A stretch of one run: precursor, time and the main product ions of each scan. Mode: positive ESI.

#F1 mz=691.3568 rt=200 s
    297.1335 (22)
    355.1784 (5)
    357.1580 (100)
    358.1617 (22)

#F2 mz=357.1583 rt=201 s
    211.1317 (5)
    257.1396 (4)
    297.1344 (100)
    298.1363 (12)
    355.1790 (27)
    357.1583 (76)

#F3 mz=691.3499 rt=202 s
    297.1346 (28)
    298.1379 (4)
    355.1795 (15)
    356.1835 (4)
    357.1590 (100)
    357.1927 (46)
    358.1600 (21)
    358.1956 (10)
    359.2105 (5)

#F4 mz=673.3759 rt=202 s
    297.1334 (19)
    339.1798 (17)
    341.1994 (26)
    342.1973 (5)
    353.1719 (8)
    355.1796 (68)
    356.1814 (9)
    357.1586 (100)
    357.1943 (93)
    358.1600 (18)
    358.1981 (21)
    359.2114 (7)
    371.1804 (4)
    373.1884 (5)

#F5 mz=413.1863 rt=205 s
    123.0519 (6)
    157.0754 (6)
    159.0903 (6)
    183.0975 (6)
    185.0720 (7)
    351.1406 (6)
    353.1609 (62)
    354.1695 (14)
    355.1776 (22)
    357.1953 (8)
    369.1960 (6)
    373.1498 (6)
    397.1894 (6)
    413.1878 (100)

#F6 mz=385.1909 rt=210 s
    133.0747 (6)
    143.0604 (5)
    145.0781 (5)
    169.0785 (6)
    173.1099 (5)
    306.9433 (7)
    323.1848 (11)
    325.2024 (8)
    327.2218 (6)
    341.1967 (7)
    357.1908 (7)
    377.1887 (5)
    383.1803 (7)
    385.1916 (100)

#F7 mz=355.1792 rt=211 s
    119.0568 (3)
    124.0579 (2)
    128.0360 (2)
    133.0719 (4)
    145.0231 (3)
    145.0758 (3)
    147.0572 (3)
    155.0583 (2)
    157.0761 (3)
    161.0740 (2)
    181.0700 (2)
    353.1641 (4)
    353.1948 (2)
    355.1794 (100)

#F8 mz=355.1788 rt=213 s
    109.0326 (5)
    121.0715 (7)
    143.0560 (5)
    169.0753 (6)
    183.0972 (7)
    200.9236 (4)
    209.1102 (4)
    225.1067 (5)
    259.1024 (6)
    269.1351 (6)
    313.8972 (4)
    339.1852 (8)
    353.1597 (14)
    355.1785 (100)

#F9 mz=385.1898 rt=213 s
    105.0397 (3)
    135.0878 (2)
    157.0802 (3)
    161.1094 (2)
    171.0625 (3)
    181.0658 (2)
    258.9075 (2)
    323.1523 (3)
    325.2047 (5)
    341.1968 (5)
    357.2112 (2)
    367.1771 (9)
    368.1848 (3)
    385.1903 (100)

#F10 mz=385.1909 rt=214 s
    107.0530 (4)
    145.0758 (3)
    159.0905 (4)
    271.0888 (3)
    325.1992 (3)
    326.2041 (5)
    341.1594 (3)
    342.1979 (3)
    353.1664 (4)
    357.1918 (6)
    358.2055 (4)
    367.1823 (10)
    383.1720 (4)
    385.1912 (100)

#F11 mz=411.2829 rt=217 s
    107.0552 (10)
    135.0907 (9)
    137.0333 (100)
    138.0375 (11)
    151.0503 (12)
    161.0355 (13)
    175.0530 (55)
    177.0685 (14)
    189.0721 (27)
    201.0736 (12)
    215.0883 (22)
    229.1052 (21)
    243.1217 (22)
    411.2772 (10)

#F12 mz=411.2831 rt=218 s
    95.0526 (13)
    109.0699 (10)
    121.0720 (9)
    137.0335 (100)
    138.0359 (14)
    147.0893 (9)
    175.0526 (28)
    177.0672 (13)
    189.0689 (16)
    201.0726 (16)
    215.0886 (18)
    229.1039 (10)
    243.1189 (13)
    411.2823 (11)

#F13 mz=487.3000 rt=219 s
    109.0728 (2)
    117.0398 (2)
    133.0733 (2)
    135.0910 (4)
    137.0336 (11)
    147.0933 (2)
    149.1094 (2)
    163.0553 (2)
    191.0481 (6)
    193.0629 (2)
    355.1799 (2)
    484.2692 (2)
    485.2823 (26)
    487.2981 (100)

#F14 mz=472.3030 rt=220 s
    337.2594 (8)
    392.3062 (10)
    408.3012 (100)
    409.3044 (24)
    472.3028 (83)

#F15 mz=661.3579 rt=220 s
    327.2142 (7)
    339.1838 (16)
    341.2003 (75)
    342.2034 (17)
    343.2137 (43)
    344.2213 (18)
    345.2327 (36)
    346.2306 (9)
    355.1780 (7)
    357.1962 (14)
    359.2112 (9)
    601.3335 (16)
    602.3390 (9)
    661.3546 (100)

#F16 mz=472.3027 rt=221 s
    152.0447 (8)
    159.0943 (7)
    181.0984 (6)
    209.0669 (5)
    251.1762 (5)
    265.2019 (6)
    312.8960 (4)
    337.2556 (10)
    392.3041 (16)
    394.2886 (5)
    408.3005 (100)
    409.3060 (36)
    457.2648 (9)
    472.3018 (93)

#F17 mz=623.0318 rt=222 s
    289.9314 (6)
    331.9434 (9)
    351.9516 (9)
    393.9626 (15)
    413.9709 (13)
    415.9658 (14)
    455.9844 (16)
    457.9781 (7)
    475.9914 (15)
    477.9850 (36)
    540.0039 (90)
    541.0090 (9)
    558.0148 (28)
    623.0320 (100)

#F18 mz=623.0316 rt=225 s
    289.9299 (6)
    331.9446 (8)
    351.9498 (7)
    393.9619 (15)
    413.9726 (11)
    415.9673 (10)
    455.9819 (15)
    457.9783 (4)
    475.9904 (16)
    477.9849 (32)
    540.0042 (78)
    541.0046 (8)
    558.0150 (28)
    623.0312 (100)

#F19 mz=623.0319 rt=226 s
    289.9311 (6)
    331.9454 (10)
    351.9537 (7)
    393.9626 (20)
    413.9699 (16)
    415.9669 (12)
    455.9813 (15)
    457.9825 (5)
    475.9894 (20)
    477.9857 (35)
    540.0043 (88)
    541.0081 (11)
    558.0153 (30)
    623.0318 (100)

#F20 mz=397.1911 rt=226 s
    95.0555 (17)
    107.0535 (19)
    130.9740 (22)
    145.0767 (23)
    171.0930 (19)
    214.8963 (21)
    337.1657 (23)
    338.1747 (22)
    339.1834 (100)
    341.1983 (17)
    355.1771 (64)
    357.1953 (33)
    395.2073 (33)
    397.1937 (46)

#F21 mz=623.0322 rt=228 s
    289.9295 (6)
    331.9453 (9)
    351.9505 (7)
    393.9621 (19)
    413.9699 (11)
    415.9668 (10)
    455.9856 (13)
    457.9774 (6)
    475.9902 (15)
    477.9861 (30)
    540.0035 (85)
    541.0056 (11)
    558.0154 (29)
    623.0322 (100)

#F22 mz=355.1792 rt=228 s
    105.0390 (34)
    131.0583 (50)
    145.0769 (48)
    147.0546 (32)
    151.0491 (55)
    157.0775 (36)
    159.0916 (38)
    169.0779 (39)
    181.0793 (42)
    183.0964 (48)
    195.0965 (56)
    201.1086 (40)
    251.1655 (42)
    355.1788 (100)

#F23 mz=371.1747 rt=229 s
    183.0950 (6)
    188.0241 (21)
    311.1493 (9)
    325.1298 (100)
    326.1321 (17)
    339.1457 (31)
    340.1489 (5)
    353.1617 (5)
    369.1570 (9)
    369.1960 (6)
    371.1743 (30)

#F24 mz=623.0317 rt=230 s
    289.9295 (4)
    331.9440 (7)
    351.9503 (6)
    393.9634 (18)
    413.9710 (12)
    415.9660 (13)
    455.9823 (15)
    457.9776 (4)
    475.9898 (14)
    477.9853 (29)
    540.0049 (79)
    541.0117 (7)
    558.0157 (28)
    623.0310 (100)

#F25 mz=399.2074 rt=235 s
    105.0397 (2)
    107.0547 (2)
    119.0564 (2)
    121.0721 (2)
    197.1141 (3)
    321.1725 (15)
    322.1759 (3)
    339.1840 (12)
    340.1840 (2)
    341.1957 (2)
    381.1960 (31)
    382.2003 (7)
    397.1907 (3)
    399.2070 (100)

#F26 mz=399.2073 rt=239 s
    133.0726 (4)
    146.0838 (3)
    159.0945 (3)
    281.1369 (7)
    321.1723 (19)
    322.1780 (4)
    337.1676 (4)
    339.1827 (38)
    340.1887 (12)
    341.1985 (6)
    381.1949 (17)
    382.1983 (4)
    397.1881 (6)
    399.2073 (100)

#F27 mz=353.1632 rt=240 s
    95.0533 (9)
    97.0349 (7)
    111.0503 (9)
    119.0557 (10)
    142.0519 (6)
    145.0792 (9)
    155.0367 (7)
    171.0930 (11)
    175.0468 (6)
    185.0210 (7)
    197.0741 (6)
    231.1192 (7)
    311.1576 (9)
    353.1612 (100)

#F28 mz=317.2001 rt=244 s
    105.0387 (84)
    119.0563 (100)
    121.0724 (68)
    131.0590 (76)
    133.0742 (95)
    143.0600 (74)
    145.0753 (99)
    147.0919 (90)
    157.0769 (80)
    159.0931 (83)
    169.0788 (74)
    171.0947 (80)
    183.0951 (81)
    201.1086 (62)

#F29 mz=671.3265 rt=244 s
    339.1848 (17)
    340.1871 (6)
    353.1633 (41)
    354.1664 (8)
    355.1785 (72)
    356.1827 (18)
    357.1945 (14)
    358.1952 (3)
    359.2129 (3)
    509.2709 (13)
    510.2691 (3)
    671.3268 (100)

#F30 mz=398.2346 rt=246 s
    105.0387 (3)
    111.0512 (3)
    145.0762 (3)
    147.0900 (3)
    197.1147 (3)
    337.1662 (6)
    339.1835 (63)
    340.1885 (12)
    398.2347 (100)

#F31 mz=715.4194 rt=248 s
    339.1833 (100)
    340.1866 (22)
    341.1953 (7)
    397.1921 (47)
    398.1958 (12)
    399.2070 (51)
    400.2101 (14)
    401.2208 (9)

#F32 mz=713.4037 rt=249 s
    337.1667 (8)
    339.1827 (100)
    340.1862 (26)
    341.1968 (17)
    343.2157 (5)
    353.1627 (10)
    357.1928 (4)
    397.1920 (78)
    398.1935 (20)
    399.2062 (37)
    400.2103 (9)
    401.2245 (9)

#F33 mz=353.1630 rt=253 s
    67.0164 (2)
    100.9390 (2)
    123.0533 (3)
    130.9750 (2)
    133.0742 (2)
    135.0530 (5)
    156.0690 (2)
    180.0616 (2)
    197.0421 (2)
    199.1282 (2)
    211.0558 (2)
    238.2374 (2)
    293.1513 (2)
    353.1633 (100)

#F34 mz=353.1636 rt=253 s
    91.0221 (4)
    93.0368 (5)
    105.0371 (5)
    123.0138 (4)
    130.9740 (5)
    143.0627 (7)
    145.0749 (7)
    147.0936 (4)
    148.9879 (8)
    167.0072 (5)
    176.9847 (4)
    185.1124 (5)
    219.1202 (4)
    353.1624 (100)

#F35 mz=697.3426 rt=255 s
    276.1167 (1)
    347.0878 (1)
    353.1625 (1)
    357.1492 (5)
    357.1934 (1)
    365.0959 (1)
    397.1900 (2)
    399.2143 (1)
    421.1236 (1)
    533.2717 (2)
    535.2856 (11)
    536.2883 (3)
    695.3256 (12)
    697.3421 (100)

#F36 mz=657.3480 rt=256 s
    96.9953 (9)
    325.2032 (9)
    327.1851 (16)
    333.2349 (23)
    334.2332 (13)
    339.1847 (100)
    340.1873 (30)
    341.1983 (47)
    342.2028 (16)
    353.1624 (67)
    354.1667 (9)
    355.1785 (34)
    356.1827 (11)
    357.1941 (30)

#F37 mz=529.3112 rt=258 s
    469.2884 (35)
    470.2914 (11)
    471.2953 (2)
    529.3110 (100)

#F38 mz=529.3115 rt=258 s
    469.2882 (37)
    470.2919 (11)
    471.2950 (2)
    529.3114 (100)

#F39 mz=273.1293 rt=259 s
    81.0348 (14)
    93.0364 (10)
    95.0536 (10)
    107.0547 (14)
    119.0578 (12)
    135.0907 (15)
    137.0328 (100)
    148.9658 (11)
    169.0795 (10)
    175.0851 (11)
    192.0762 (11)
    225.1030 (17)
    234.1104 (30)
    243.1153 (13)

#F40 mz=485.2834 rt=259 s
    107.0557 (8)
    121.0729 (6)
    133.0758 (5)
    135.0900 (18)
    137.0335 (100)
    147.0912 (5)
    149.0361 (5)
    161.1097 (7)
    175.0536 (9)
    175.1259 (5)
    189.0708 (10)
    215.0899 (5)
    483.2671 (21)
    485.2838 (42)

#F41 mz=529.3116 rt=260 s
    349.1942 (6)
    361.1946 (2)
    467.2562 (2)
    469.2869 (34)
    470.2916 (12)
    526.2842 (2)
    527.2939 (5)
    529.3106 (100)

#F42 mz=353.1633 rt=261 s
    84.9270 (5)
    107.0584 (5)
    109.0688 (7)
    121.0747 (7)
    135.0898 (8)
    143.0575 (6)
    147.0921 (11)
    149.0717 (6)
    159.0928 (8)
    161.0709 (8)
    175.0903 (5)
    204.1278 (6)
    230.1220 (7)
    353.1620 (100)

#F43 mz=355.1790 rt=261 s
    119.0544 (3)
    130.9749 (9)
    142.9771 (2)
    143.0603 (2)
    148.9868 (6)
    156.0119 (5)
    170.9742 (2)
    171.0936 (4)
    276.1194 (2)
    293.0405 (4)
    311.0532 (7)
    315.1527 (4)
    353.1600 (5)
    355.1785 (100)

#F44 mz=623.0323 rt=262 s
    331.9434 (6)
    351.9509 (5)
    393.9635 (15)
    413.9714 (10)
    415.9654 (11)
    455.9827 (11)
    457.9797 (5)
    475.9900 (13)
    477.9860 (25)
    478.9887 (4)
    540.0040 (69)
    541.0037 (7)
    558.0135 (21)
    623.0316 (100)

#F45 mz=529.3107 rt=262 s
    158.9412 (1)
    203.0856 (1)
    211.0734 (1)
    231.0497 (1)
    276.1170 (1)
    357.1487 (1)
    467.2698 (3)
    469.2873 (14)
    470.2881 (4)
    471.3037 (1)
    511.3038 (2)
    512.3065 (1)
    527.2918 (5)
    529.3109 (100)

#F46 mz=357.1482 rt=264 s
    355.1789 (100)

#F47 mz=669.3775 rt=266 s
    353.1632 (100)
    354.1668 (23)
    355.1789 (77)
    356.1822 (13)

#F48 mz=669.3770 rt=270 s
    339.1831 (5)
    353.1631 (100)
    354.1667 (24)
    355.1785 (33)
    356.1823 (6)

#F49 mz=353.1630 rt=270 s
    93.0358 (1)
    133.0765 (1)
    135.0597 (1)
    135.0905 (1)
    143.0599 (1)
    147.0891 (1)
    159.0962 (1)
    165.0662 (1)
    177.0238 (1)
    311.1492 (1)
    329.1716 (2)
    335.1442 (1)
    351.1701 (1)
    353.1630 (100)

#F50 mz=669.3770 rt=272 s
    353.1628 (100)
    354.1667 (23)
    355.1781 (28)
    356.1823 (5)

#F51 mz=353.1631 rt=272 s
    81.0338 (4)
    105.0385 (3)
    107.0563 (3)
    121.0719 (3)
    135.0558 (3)
    141.0430 (3)
    143.0587 (3)
    147.0924 (3)
    149.0707 (3)
    229.1453 (3)
    295.1110 (3)
    327.1425 (3)
    343.1518 (3)
    353.1633 (100)

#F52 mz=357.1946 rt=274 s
    105.0372 (6)
    107.0562 (4)
    119.0580 (5)
    131.0575 (6)
    133.0741 (6)
    143.0583 (4)
    145.0756 (6)
    147.0906 (5)
    169.0788 (6)
    205.1002 (5)
    209.1135 (7)
    329.1718 (5)
    355.1793 (100)
    357.1947 (26)

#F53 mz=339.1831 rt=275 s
    95.0550 (3)
    105.0380 (7)
    119.0566 (6)
    123.0494 (4)
    123.0907 (4)
    133.0735 (6)
    135.0906 (4)
    149.0720 (4)
    158.0840 (4)
    165.1035 (4)
    171.0946 (3)
    173.1124 (4)
    181.0945 (4)
    339.1836 (100)

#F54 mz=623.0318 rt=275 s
    289.9322 (5)
    331.9424 (8)
    333.9414 (5)
    351.9519 (7)
    393.9618 (17)
    413.9700 (11)
    415.9674 (12)
    455.9816 (17)
    475.9904 (20)
    477.9853 (27)
    540.0040 (83)
    541.0057 (8)
    558.0146 (28)
    623.0320 (100)

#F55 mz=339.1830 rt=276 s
    81.0343 (4)
    95.0527 (4)
    117.0407 (6)
    123.0538 (5)
    131.0602 (4)
    137.0331 (7)
    145.0751 (10)
    161.1089 (4)
    181.0762 (4)
    191.1232 (4)
    197.1136 (4)
    205.0771 (5)
    337.1691 (5)
    339.1843 (100)

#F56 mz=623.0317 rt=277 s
    290.9154 (4)
    331.9427 (8)
    351.9518 (5)
    393.9638 (13)
    413.9701 (9)
    415.9653 (8)
    455.9817 (12)
    457.9769 (4)
    475.9901 (17)
    477.9844 (25)
    540.0037 (73)
    541.0062 (9)
    558.0141 (22)
    623.0321 (100)

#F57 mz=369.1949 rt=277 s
    105.0385 (6)
    147.0892 (5)
    157.0774 (4)
    159.0934 (8)
    177.0673 (4)
    179.0813 (4)
    186.0259 (4)
    206.9120 (4)
    211.1295 (4)
    269.0968 (4)
    281.1342 (4)
    355.9457 (4)
    356.1572 (4)
    369.1965 (100)

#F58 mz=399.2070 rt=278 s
    119.0574 (2)
    131.0570 (4)
    145.0742 (4)
    173.1096 (3)
    339.1818 (48)
    340.1864 (11)
    341.1961 (4)
    355.1460 (3)
    373.1602 (3)
    379.1805 (2)
    391.1748 (3)
    397.1922 (5)
    399.2065 (100)

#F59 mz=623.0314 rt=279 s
    289.9302 (5)
    331.9438 (8)
    351.9487 (7)
    393.9639 (15)
    413.9704 (10)
    415.9658 (10)
    455.9805 (16)
    457.9789 (6)
    475.9901 (16)
    477.9840 (31)
    540.0040 (81)
    541.0078 (8)
    558.0150 (27)
    623.0321 (100)

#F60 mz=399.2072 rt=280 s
    119.0556 (14)
    121.0724 (11)
    131.0585 (8)
    145.0787 (9)
    147.0908 (6)
    337.1674 (7)
    339.1820 (83)
    340.1872 (29)
    341.1996 (83)
    342.2029 (10)
    355.1789 (14)
    356.1892 (10)
    397.1906 (19)
    399.2073 (100)

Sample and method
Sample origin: Sarcophyton glaucum
Mass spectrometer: maXis
This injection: method: C18 reverse phase, ESI positive, maXis; genotype: clade F; extract: dichloromethane-methanol (1:1); latitude and longitude as deposited: 7.54 N, 134.47 E; material: soft coral tissue, dried
Title: Sarcophyton coral samples from Palau
Repository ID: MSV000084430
